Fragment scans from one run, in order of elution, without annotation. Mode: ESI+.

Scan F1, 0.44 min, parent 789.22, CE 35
222.1393 757
649.0358 999

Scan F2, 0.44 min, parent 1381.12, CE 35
678.3328 761
1222.8606 999
1310.3903 450

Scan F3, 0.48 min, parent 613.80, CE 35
224.2995 419
532.1381 999

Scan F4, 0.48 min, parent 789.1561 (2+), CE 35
627.0370 999

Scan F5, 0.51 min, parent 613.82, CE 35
178.4296 595
566.1978 999

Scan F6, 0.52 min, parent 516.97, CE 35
157.3031 101
219.9973 999
247.7167 250

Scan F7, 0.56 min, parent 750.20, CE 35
496.4595 999
701.3821 392

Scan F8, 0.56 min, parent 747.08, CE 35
359.4787 999
409.1077 215
463.1943 426

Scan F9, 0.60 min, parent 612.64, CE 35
176.1506 897
199.6331 999
312.2472 582

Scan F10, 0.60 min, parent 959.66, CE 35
312.6521 999
337.2993 403
489.0568 579

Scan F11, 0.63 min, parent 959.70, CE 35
454.6626 999

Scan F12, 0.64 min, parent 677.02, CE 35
646.7953 999

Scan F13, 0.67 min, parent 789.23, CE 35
342.2675 560
469.7886 999
733.0728 918
771.4553 350

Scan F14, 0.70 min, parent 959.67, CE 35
666.7938 999

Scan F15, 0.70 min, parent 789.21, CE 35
463.7343 978
618.2089 999

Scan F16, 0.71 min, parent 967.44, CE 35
348.0654 595
586.8701 999

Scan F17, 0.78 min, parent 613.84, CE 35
207.6116 329
286.4756 374
326.1711 999

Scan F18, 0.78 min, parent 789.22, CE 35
322.5805 719
560.8214 999

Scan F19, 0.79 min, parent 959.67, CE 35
602.5552 999
682.9058 412

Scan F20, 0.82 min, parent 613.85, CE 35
179.1616 155
225.3342 178
551.4107 999

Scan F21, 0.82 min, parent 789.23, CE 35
572.5057 999

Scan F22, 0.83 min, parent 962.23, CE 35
292.9016 999
357.3697 768
475.9514 565
666.3055 389
829.0778 477
836.4672 430

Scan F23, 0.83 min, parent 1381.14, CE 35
612.1782 776
1092.6783 500
1215.5095 999

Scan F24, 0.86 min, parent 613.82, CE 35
321.0744 999

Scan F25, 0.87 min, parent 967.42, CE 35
286.2445 999
335.0882 365
366.4689 609
464.7309 589

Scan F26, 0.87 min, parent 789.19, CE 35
423.4054 600
470.2501 999

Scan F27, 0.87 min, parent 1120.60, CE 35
458.8914 188
641.7909 381
825.3148 141
877.2112 188
887.8463 365
934.0884 999
1003.8851 252

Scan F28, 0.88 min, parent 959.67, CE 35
481.2912 999

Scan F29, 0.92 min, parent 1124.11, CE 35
949.5312 999

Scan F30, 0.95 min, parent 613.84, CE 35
180.3829 999

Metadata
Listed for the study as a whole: food metagenome, blank sample
Instrument: LTQ-FT (Thermo Fisher Scientific)
Run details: organism: food metagenome; food: Bread
Project: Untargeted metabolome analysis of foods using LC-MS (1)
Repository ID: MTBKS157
